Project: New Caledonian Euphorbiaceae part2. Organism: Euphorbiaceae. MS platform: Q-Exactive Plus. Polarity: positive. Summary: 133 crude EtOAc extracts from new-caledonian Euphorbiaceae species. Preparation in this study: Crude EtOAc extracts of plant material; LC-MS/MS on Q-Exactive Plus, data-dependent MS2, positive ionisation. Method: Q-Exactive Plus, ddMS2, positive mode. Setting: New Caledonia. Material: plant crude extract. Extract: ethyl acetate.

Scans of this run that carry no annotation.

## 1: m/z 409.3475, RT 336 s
dominant, over 30%:
95.086 / 135.117 / 109.102 / 121.102 / 161.133 / 147.117 / 107.086 / 133.102 / 187.148 / 175.149 / 81.071 / 189.164 / 203.180 / 85.065

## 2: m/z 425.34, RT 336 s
dominant, over 30%:
95.086 / 109.102 / 107.086 / 121.102 / 135.117 / 81.071 / 133.102 / 147.117 / 175.149 / 161.133 / 119.086 / 189.164 / 159.117 / 149.133

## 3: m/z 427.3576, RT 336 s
dominant, over 30%:
95.086 / 121.101 / 107.086 / 109.102 / 81.071 / 161.133 / 135.117 / 133.101 / 147.117 / 123.117 / 119.086 / 187.148 / 159.117 / 173.133

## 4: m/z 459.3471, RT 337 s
dominant, over 30%:
95.086 / 121.102 / 133.101 / 135.117 / 107.086 / 109.102 / 81.071 / 189.164 / 177.164 / 187.148 / 147.117 / 149.133 / 201.164 / 145.101

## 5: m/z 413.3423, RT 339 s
dominant, over 30%:
95.086 / 109.102 / 121.102 / 135.117 / 161.133 / 107.086 / 147.117 / 133.101 / 163.148 / 173.132 / 187.148 / 119.086 / 149.133 / 81.071

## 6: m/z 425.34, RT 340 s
dominant, over 30%:
95.086 / 109.102 / 121.101 / 107.086 / 81.070 / 119.086 / 147.117 / 161.133 / 133.101 / 189.164 / 135.117 / 175.148 / 203.180 / 123.117

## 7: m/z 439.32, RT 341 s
dominant, over 30%:
95.086 / 137.133 / 81.070 / 109.102 / 121.102 / 123.117 / 135.117 / 107.086
intermediate, 5 to 30%:
147.117 / 149.133 / 133.102 / 161.133 / 119.086 / 69.071

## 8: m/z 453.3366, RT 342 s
dominant, over 30%:
201.164 / 187.148 / 109.102 / 95.086 / 121.102 / 107.086 / 173.133 / 161.133 / 133.101 / 159.117 / 119.086 / 189.164 / 205.159 / 81.071

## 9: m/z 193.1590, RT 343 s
dominant, over 30%:
121.102 / 175.148 / 133.101
intermediate, 5 to 30%:
119.086 / 193.159 / 109.102 / 147.117 / 135.117 / 105.070 / 176.152 / 107.086 / 95.086 / 122.105 / 93.070

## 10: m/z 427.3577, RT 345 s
dominant, over 30%:
95.086 / 81.071 / 121.101 / 135.117 / 107.086 / 109.102 / 161.133 / 133.101 / 201.164 / 145.101 / 191.180 / 119.086 / 147.117 / 159.117

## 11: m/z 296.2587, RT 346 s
dominant, over 30%:
69.071 / 81.070 / 153.127 / 95.086 / 67.055 / 83.086 / 109.102 / 57.071 / 121.101 / 135.117 / 107.086 / 93.070
intermediate, 5 to 30%:
71.086 / 64.042

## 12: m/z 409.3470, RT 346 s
dominant, over 30%:
95.086 / 201.164 / 107.086 / 81.070 / 145.101 / 121.101 / 135.117 / 109.102 / 159.117 / 191.179 / 161.132 / 119.086 / 189.164 / 105.070

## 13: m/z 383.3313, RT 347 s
dominant, over 30%:
95.086 / 81.070 / 137.133 / 185.133 / 187.148 / 109.102 / 203.143 / 123.117 / 121.102 / 107.086
intermediate, 5 to 30%:
135.117 / 161.133 / 69.071 / 145.101

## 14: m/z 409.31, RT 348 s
dominant, over 30%:
201.164 / 95.086 / 145.101 / 121.102 / 159.117 / 147.117 / 107.086 / 161.133 / 81.071 / 135.117 / 175.148 / 133.101 / 109.102 / 119.086

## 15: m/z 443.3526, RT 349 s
dominant, over 30%:
95.086 / 121.102 / 109.102 / 177.164 / 133.101 / 107.086 / 81.071 / 135.117 / 189.164 / 147.117 / 137.133 / 119.086 / 201.164 / 145.102

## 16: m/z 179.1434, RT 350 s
dominant, over 30%:
81.071 / 67.055 / 95.086 / 179.143 / 79.055 / 93.071 / 119.086 / 91.055 / 97.065 / 83.050 / 105.070 / 133.102
intermediate, 5 to 30%:
161.133 / 83.086

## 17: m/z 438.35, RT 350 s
dominant, over 30%:
95.086 / 121.102 / 107.086 / 109.102 / 161.133 / 175.149 / 133.102 / 147.117 / 81.071 / 135.117 / 119.086 / 189.164 / 173.133 / 159.117

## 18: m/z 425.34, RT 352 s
dominant, over 30%:
95.086 / 177.128 / 109.102 / 81.070 / 121.101 / 149.133 / 107.086 / 161.133 / 133.101 / 135.117 / 123.117 / 147.117 / 119.086 / 159.117

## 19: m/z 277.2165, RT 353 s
dominant, over 30%:
93.070 / 107.086 / 79.055 / 81.071 / 135.117 / 121.102
intermediate, 5 to 30%:
235.169 / 95.086 / 67.055 / 149.133 / 69.071 / 119.086 / 105.070 / 161.133

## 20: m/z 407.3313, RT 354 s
dominant, over 30%:
201.164 / 95.086 / 109.102 / 187.148 / 133.101 / 407.331 / 121.102 / 159.117 / 173.133 / 119.086 / 107.086 / 161.133 / 145.101 / 147.117

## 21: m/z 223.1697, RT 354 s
dominant, over 30%:
95.086 / 121.102 / 81.071 / 107.086 / 93.070 / 177.164 / 67.055 / 109.102 / 79.055 / 135.117 / 205.159 / 155.975 / 69.071
intermediate, 5 to 30%:
83.086

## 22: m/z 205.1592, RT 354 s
dominant, over 30%:
205.159 / 121.102 / 187.148 / 81.070 / 107.086
intermediate, 5 to 30%:
95.086 / 93.070 / 145.101 / 67.055 / 131.086 / 109.101 / 107.050 / 163.112 / 79.055

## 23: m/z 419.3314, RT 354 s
dominant, over 30%:
419.331 / 133.101 / 95.086 / 109.102 / 137.096 / 121.102 / 107.086 / 175.148 / 159.117 / 119.086 / 161.133 / 173.133 / 187.148 / 147.117

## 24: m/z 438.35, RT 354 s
dominant, over 30%:
95.086 / 109.102 / 107.086 / 121.101 / 133.101 / 119.086 / 147.117 / 135.117 / 81.070 / 161.133 / 159.117 / 135.081 / 173.133 / 145.101

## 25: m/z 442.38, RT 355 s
dominant, over 30%:
95.087 / 109.102 / 121.103 / 135.118 / 81.071 / 149.134 / 107.087 / 133.103 / 147.118 / 161.134 / 119.087 / 175.149 / 163.150 / 177.165

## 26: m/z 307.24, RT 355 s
dominant, over 30%:
105.071
intermediate, 5 to 30%:
197.134 / 119.087 / 145.103 / 95.087 / 157.103 / 81.071 / 131.087 / 307.244 / 189.165 / 133.102 / 143.087 / 109.102 / 155.087

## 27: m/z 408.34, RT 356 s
dominant, over 30%:
121.103 / 95.087 / 107.087 / 109.102 / 133.102 / 135.118 / 149.134 / 187.150 / 81.071 / 147.118 / 119.087 / 177.165 / 161.134 / 159.118

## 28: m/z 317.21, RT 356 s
dominant, over 30%:
317.212
intermediate, 5 to 30%:
106.088 / 113.965 / 242.840 / 175.151 / 109.102 / 188.116 / 129.040 / 95.087 / 241.153
minor, up to 5%:
71.050

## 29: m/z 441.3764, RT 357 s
dominant, over 30%:
95.087 / 109.103 / 121.103 / 81.071 / 135.118 / 107.087 / 149.134 / 123.118 / 133.102 / 119.087 / 147.118 / 161.134 / 175.150 / 163.150

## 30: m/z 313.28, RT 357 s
dominant, over 30%:
57.071 / 71.087 / 85.102 / 95.087
intermediate, 5 to 30%:
57.035 / 81.071 / 83.087 / 109.103 / 69.071 / 67.055 / 313.279 / 55.056 / 97.102 / 123.118

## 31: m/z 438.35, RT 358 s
dominant, over 30%:
95.086 / 107.086 / 109.102 / 121.102 / 133.102 / 119.086 / 81.071 / 161.133 / 135.117 / 147.117 / 145.102 / 173.133 / 175.149 / 159.117

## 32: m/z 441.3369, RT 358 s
dominant, over 30%:
95.086 / 121.102 / 161.133 / 109.102 / 135.117 / 133.101 / 159.117 / 81.070 / 147.117 / 107.086 / 175.148 / 149.133 / 145.102 / 187.149

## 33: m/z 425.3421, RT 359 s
dominant, over 30%:
133.101 / 109.102 / 95.086 / 121.101 / 107.086 / 161.133 / 85.065 / 147.117 / 187.148 / 135.117 / 119.086 / 159.117 / 145.101 / 201.164

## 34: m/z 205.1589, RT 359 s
dominant, over 30%:
133.101 / 121.101 / 105.070
intermediate, 5 to 30%:
205.159 / 149.133 / 107.086 / 187.148 / 81.070 / 145.101 / 109.102 / 95.086 / 93.070 / 135.117 / 147.117

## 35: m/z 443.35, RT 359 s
dominant, over 30%:
95.086 / 161.133 / 109.102 / 121.101 / 147.117 / 81.071 / 64.078 / 107.086 / 133.101 / 135.117 / 119.086 / 175.148 / 123.117 / 189.164

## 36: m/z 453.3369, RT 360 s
dominant, over 30%:
121.102 / 201.164 / 187.148 / 133.102 / 159.117 / 147.117 / 135.117 / 173.133 / 95.086 / 161.133 / 119.086 / 145.102 / 175.149 / 189.164

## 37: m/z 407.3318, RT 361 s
dominant, over 30%:
187.148 / 407.331 / 161.133 / 95.086 / 121.101 / 133.101 / 107.086 / 147.117 / 119.086 / 109.102 / 145.101 / 201.164 / 173.133 / 175.148

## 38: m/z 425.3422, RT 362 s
dominant, over 30%:
135.117 / 95.086 / 109.101 / 121.101 / 107.086 / 189.164 / 81.070 / 133.101 / 147.117 / 187.148 / 149.133 / 161.133 / 93.070 / 123.117

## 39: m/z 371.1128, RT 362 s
dominant, over 30%:
217.050 / 167.070 / 107.049 / 283.263
intermediate, 5 to 30%:
299.091 / 293.081 / 79.055 / 161.060 / 124.052 / 265.086 / 279.065 / 353.103 / 325.106 / 247.075

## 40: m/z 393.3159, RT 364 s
dominant, over 30%:
159.117 / 95.086 / 133.101 / 187.148 / 109.102 / 173.133 / 145.101 / 107.086 / 147.117 / 119.086 / 161.133 / 121.102 / 81.070 / 189.164

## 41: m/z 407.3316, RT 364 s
dominant, over 30%:
109.102 / 95.086 / 187.148 / 107.086 / 121.102 / 133.101 / 119.086 / 161.133 / 147.117 / 159.117 / 145.101 / 81.070 / 135.117 / 201.164

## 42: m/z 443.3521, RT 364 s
dominant, over 30%:
177.164 / 95.086 / 189.164 / 121.101 / 107.086 / 109.102 / 133.101 / 201.164 / 81.070 / 135.117 / 203.179 / 119.086 / 147.117 / 161.133

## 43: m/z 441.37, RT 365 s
dominant, over 30%:
95.086 / 109.102 / 107.086 / 121.101 / 133.101 / 81.070 / 119.086 / 147.117 / 161.133 / 135.117 / 123.117 / 145.101 / 187.148 / 202.167

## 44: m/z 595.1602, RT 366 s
dominant, over 30%:
595.160
intermediate, 5 to 30%:
135.044 / 580.136 / 463.102 / 581.140
minor, up to 5%:
464.106 / 404.088 / 549.119 / 430.068 / 403.080 / 579.128 / 136.047 / 297.076 / 445.091

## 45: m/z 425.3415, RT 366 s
dominant, over 30%:
95.086 / 109.102 / 121.101 / 81.070 / 107.086 / 135.117 / 133.101 / 147.117 / 189.164 / 149.133 / 119.086 / 161.133 / 201.164 / 123.117

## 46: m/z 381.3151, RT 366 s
dominant, over 30%:
135.117 / 121.101 / 161.132 / 147.117 / 95.086 / 107.086 / 109.101 / 133.101 / 175.148 / 81.070 / 149.132 / 159.117 / 93.070
intermediate, 5 to 30%:
119.086

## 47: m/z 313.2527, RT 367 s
dominant, over 30%:
123.117 / 295.242 / 313.253 / 109.102 / 81.070 / 95.086 / 121.102 / 227.180 / 107.086 / 203.143 / 133.101 / 123.081
intermediate, 5 to 30%:
175.148 / 161.133

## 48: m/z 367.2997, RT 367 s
dominant, over 30%:
147.117 / 161.133
intermediate, 5 to 30%:
133.101 / 135.117 / 95.086 / 121.101 / 149.133 / 105.070 / 119.086 / 107.086 / 109.102 / 145.101 / 93.070 / 81.070

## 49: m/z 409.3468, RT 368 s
dominant, over 30%:
95.086 / 109.102 / 149.133 / 121.101 / 107.086 / 135.117 / 133.101 / 123.117 / 81.070 / 163.148 / 187.148 / 161.133 / 175.148 / 119.086

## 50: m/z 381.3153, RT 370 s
dominant, over 30%:
135.117 / 95.086 / 161.133 / 107.086 / 121.102 / 133.101 / 109.102 / 147.117 / 175.148 / 81.071 / 149.133 / 163.148 / 159.117 / 93.070

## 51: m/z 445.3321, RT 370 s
dominant, over 30%:
177.164 / 95.086 / 121.101 / 135.117 / 107.086 / 133.101 / 109.102 / 139.075 / 229.196 / 111.081 / 213.164 / 149.133 / 81.070 / 147.117

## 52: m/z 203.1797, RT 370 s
dominant, over 30%:
203.180 / 95.086 / 147.117 / 109.102 / 107.086
intermediate, 5 to 30%:
133.101 / 119.086 / 161.133 / 105.070 / 121.101 / 81.070 / 93.070 / 175.148 / 123.117

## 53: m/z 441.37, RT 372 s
dominant, over 30%:
95.086 / 109.101 / 81.070 / 135.117 / 121.101 / 107.086 / 123.117 / 133.101 / 147.117 / 159.117 / 119.086 / 161.133 / 149.132 / 187.148

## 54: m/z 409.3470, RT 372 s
dominant, over 30%:
95.086 / 121.101 / 109.101 / 107.086 / 135.117 / 81.070 / 147.117 / 189.164 / 133.101 / 119.086 / 161.132 / 149.132 / 175.148 / 187.148

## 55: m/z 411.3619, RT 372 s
dominant, over 30%:
189.164 / 95.086 / 133.101 / 109.101 / 121.101 / 135.117 / 147.117 / 107.086
intermediate, 5 to 30%:
81.070 / 119.086 / 161.132 / 203.179 / 149.132 / 175.148

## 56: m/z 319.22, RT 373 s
dominant, over 30%:
210.990
intermediate, 5 to 30%:
234.006 / 192.979 / 241.195 / 95.086
minor, up to 5%:
81.070 / 182.994 / 224.970 / 211.993 / 118.041 / 187.148 / 119.086 / 185.131 / 155.000

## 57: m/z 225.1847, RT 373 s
dominant, over 30%:
95.086 / 81.070 / 109.101 / 67.055
intermediate, 5 to 30%:
123.117 / 69.070 / 83.086 / 97.102 / 55.055 / 57.071 / 179.179 / 95.050 / 109.065 / 71.086

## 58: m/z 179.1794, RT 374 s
dominant, over 30%:
95.086 / 81.070 / 109.101 / 67.055
intermediate, 5 to 30%:
123.117 / 69.070 / 55.055 / 179.179 / 97.102 / 83.086
minor, up to 5%:
137.133 / 96.089 / 155.975 / 110.105

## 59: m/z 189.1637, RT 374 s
dominant, over 30%:
189.164 / 133.101 / 119.086 / 147.117 / 95.086
intermediate, 5 to 30%:
107.086 / 105.070 / 81.070 / 93.070 / 161.132 / 91.055 / 109.101 / 121.101 / 67.055

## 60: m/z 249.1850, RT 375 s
dominant, over 30%:
203.180 / 133.101 / 189.164 / 81.070 / 119.086 / 95.086 / 67.055 / 147.117 / 109.102 / 121.101 / 93.070 / 107.086 / 163.148 / 231.175

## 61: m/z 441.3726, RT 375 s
dominant, over 30%:
123.117 / 95.086 / 81.070 / 121.101 / 109.101 / 135.117 / 107.086 / 133.101 / 227.179 / 137.133 / 147.117 / 187.148
intermediate, 5 to 30%:
149.133 / 145.101

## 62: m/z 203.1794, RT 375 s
dominant, over 30%:
203.179 / 121.101 / 133.101 / 147.117 / 95.086
intermediate, 5 to 30%:
161.132 / 119.086 / 109.101 / 107.086 / 81.070 / 105.070 / 93.070 / 91.055 / 79.055

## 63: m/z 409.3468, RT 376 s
dominant, over 30%:
95.086 / 161.133 / 81.070 / 135.117 / 109.101 / 121.101 / 107.086 / 133.101 / 147.117 / 201.164 / 145.101 / 189.164 / 119.086 / 187.148

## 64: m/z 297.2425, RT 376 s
dominant, over 30%:
183.138
intermediate, 5 to 30%:
95.086 / 81.070 / 57.071 / 169.159 / 71.086 / 109.101 / 67.055 / 69.070 / 57.034 / 121.101 / 83.086 / 251.236 / 184.142

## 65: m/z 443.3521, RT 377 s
dominant, over 30%:
95.086 / 121.101 / 177.164 / 189.164 / 81.070 / 107.086 / 109.101 / 123.117 / 133.101 / 201.164 / 147.117 / 135.117 / 203.180 / 145.101

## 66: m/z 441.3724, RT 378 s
dominant, over 30%:
123.117 / 95.086 / 81.071 / 137.133 / 121.102 / 109.102 / 227.180 / 135.117
intermediate, 5 to 30%:
149.133 / 147.117 / 133.101 / 257.226 / 161.133 / 187.149

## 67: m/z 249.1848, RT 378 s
dominant, over 30%:
203.180 / 133.101 / 189.164 / 81.070 / 95.086 / 119.086 / 147.117 / 93.070 / 67.055 / 109.102 / 121.101 / 107.086 / 163.148 / 105.070

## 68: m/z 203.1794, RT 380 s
dominant, over 30%:
203.180 / 147.117 / 133.101 / 119.086
intermediate, 5 to 30%:
95.086 / 161.133 / 121.101 / 109.102 / 105.070 / 107.086 / 175.148 / 81.070 / 69.071 / 93.070

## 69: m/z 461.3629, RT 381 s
dominant, over 30%:
95.086 / 135.117 / 191.179 / 285.258 / 121.101 / 109.102 / 443.352 / 107.086 / 161.133 / 123.117 / 163.148 / 81.070 / 119.086 / 147.117

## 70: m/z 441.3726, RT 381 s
dominant, over 30%:
123.117 / 95.086 / 81.070 / 137.133 / 135.117 / 121.101 / 109.101 / 107.086 / 187.148 / 133.101 / 147.117
intermediate, 5 to 30%:
227.180 / 149.132 / 257.226

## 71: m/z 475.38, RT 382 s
dominant, over 30%:
236.149
intermediate, 5 to 30%:
237.152 / 144.102 / 58.066 / 456.368 / 475.381
minor, up to 5%:
60.081 / 457.371 / 59.074 / 57.071 / 71.086 / 95.086

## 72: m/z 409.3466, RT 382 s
dominant, over 30%:
95.086 / 121.101 / 109.101 / 107.086 / 135.117 / 81.070 / 147.117 / 149.132 / 133.101 / 161.133 / 189.164 / 201.164 / 187.148 / 123.117

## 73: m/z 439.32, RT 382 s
dominant, over 30%:
95.086 / 109.102 / 107.086 / 121.101 / 119.086 / 147.117 / 133.101 / 161.133 / 159.117 / 187.148 / 135.117 / 81.070 / 201.164 / 173.133

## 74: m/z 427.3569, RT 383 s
dominant, over 30%:
95.086 / 121.101 / 123.117 / 109.102 / 81.070 / 107.086 / 135.117 / 119.086 / 159.117 / 161.132 / 133.101 / 189.164 / 147.117 / 187.148

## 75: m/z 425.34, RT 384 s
dominant, over 30%:
95.086 / 109.101 / 121.101 / 81.070 / 135.117 / 107.086 / 133.101 / 147.117 / 119.086 / 161.132 / 189.164 / 159.117 / 201.164 / 69.070

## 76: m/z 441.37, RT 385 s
dominant, over 30%:
123.117 / 95.086 / 81.070 / 109.102 / 121.102 / 135.117 / 137.133 / 107.086 / 147.117 / 133.101 / 119.086 / 149.133 / 161.133 / 187.148

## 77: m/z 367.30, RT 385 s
dominant, over 30%:
147.117 / 161.133
intermediate, 5 to 30%:
133.101 / 135.117 / 105.070 / 107.086 / 149.133 / 119.086 / 95.086 / 121.101 / 81.070 / 93.070 / 109.102 / 145.101

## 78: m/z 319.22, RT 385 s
dominant, over 30%:
210.990
intermediate, 5 to 30%:
116.972 / 139.988 / 234.006 / 192.980 / 211.994 / 182.995
minor, up to 5%:
95.086 / 118.968 / 81.070 / 107.086 / 57.071 / 69.071 / 224.969

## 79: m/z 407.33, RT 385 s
dominant, over 30%:
187.148 / 95.086 / 201.164 / 109.102 / 189.164 / 107.086 / 121.101 / 81.070 / 133.101 / 119.086 / 161.132 / 135.117 / 131.086 / 173.133

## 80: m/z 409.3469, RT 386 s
dominant, over 30%:
95.086 / 107.086 / 121.102 / 109.102 / 135.117 / 81.071 / 187.148 / 147.117 / 201.164 / 133.101 / 119.086 / 161.133 / 189.164 / 149.133

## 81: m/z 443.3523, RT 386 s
dominant, over 30%:
95.086 / 109.102 / 121.102 / 135.117 / 123.117 / 107.086 / 81.071 / 137.133 / 133.101 / 149.133 / 161.133 / 147.117 / 177.165 / 119.086

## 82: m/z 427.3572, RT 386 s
dominant, over 30%:
177.164 / 121.101 / 95.086 / 107.086 / 109.101 / 81.070 / 135.117 / 203.179 / 189.164 / 123.117 / 149.132
intermediate, 5 to 30%:
147.117 / 97.102 / 133.101

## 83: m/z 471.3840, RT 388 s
dominant, over 30%:
95.086 / 109.102 / 107.086 / 121.101 / 177.163 / 135.117 / 133.101 / 189.164 / 83.086 / 97.102 / 147.117 / 81.070 / 175.148 / 201.164

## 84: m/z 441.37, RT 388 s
dominant, over 30%:
95.086 / 109.102 / 123.117 / 121.101 / 107.086 / 81.070 / 147.117 / 135.117 / 133.101 / 161.133 / 119.086 / 149.133 / 159.117 / 145.101

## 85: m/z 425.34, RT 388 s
dominant, over 30%:
95.086 / 109.102 / 81.070 / 107.086 / 121.101 / 135.117 / 147.117 / 133.101 / 161.133 / 119.086 / 149.133 / 175.148 / 123.117 / 145.101

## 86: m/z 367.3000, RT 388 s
dominant, over 30%:
147.117 / 161.132
intermediate, 5 to 30%:
135.117 / 133.101 / 149.132 / 121.101 / 95.086 / 107.086 / 119.086 / 105.070 / 93.070 / 145.101 / 81.070 / 109.101

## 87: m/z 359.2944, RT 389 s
dominant, over 30%:
109.101 / 95.086 / 137.060 / 107.086 / 127.112 / 121.101 / 133.101
intermediate, 5 to 30%:
81.070 / 135.117 / 64.008 / 119.086 / 189.164 / 147.116 / 173.132

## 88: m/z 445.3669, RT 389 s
dominant, over 30%:
189.164 / 95.086 / 147.117 / 207.174 / 109.101 / 203.179 / 121.101 / 161.132 / 135.117 / 133.101 / 85.065 / 163.148 / 107.086 / 81.070

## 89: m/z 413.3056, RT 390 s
dominant, over 30%:
301.216 / 99.044 / 107.086 / 133.101 / 95.086 / 121.101 / 81.070 / 109.102 / 135.117 / 269.227 / 93.070 / 159.117 / 147.117 / 119.086

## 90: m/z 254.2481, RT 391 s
dominant, over 30%:
83.086 / 69.071 / 97.102 / 57.071 / 95.086 / 135.117 / 81.070 / 71.086 / 109.102 / 121.101 / 114.092
intermediate, 5 to 30%:
100.076 / 55.055 / 111.117

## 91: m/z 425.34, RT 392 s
dominant, over 30%:
95.086 / 109.101 / 121.101 / 107.086 / 81.070 / 135.117 / 147.117 / 133.101 / 149.133 / 119.086 / 123.117 / 191.180 / 161.133 / 137.133
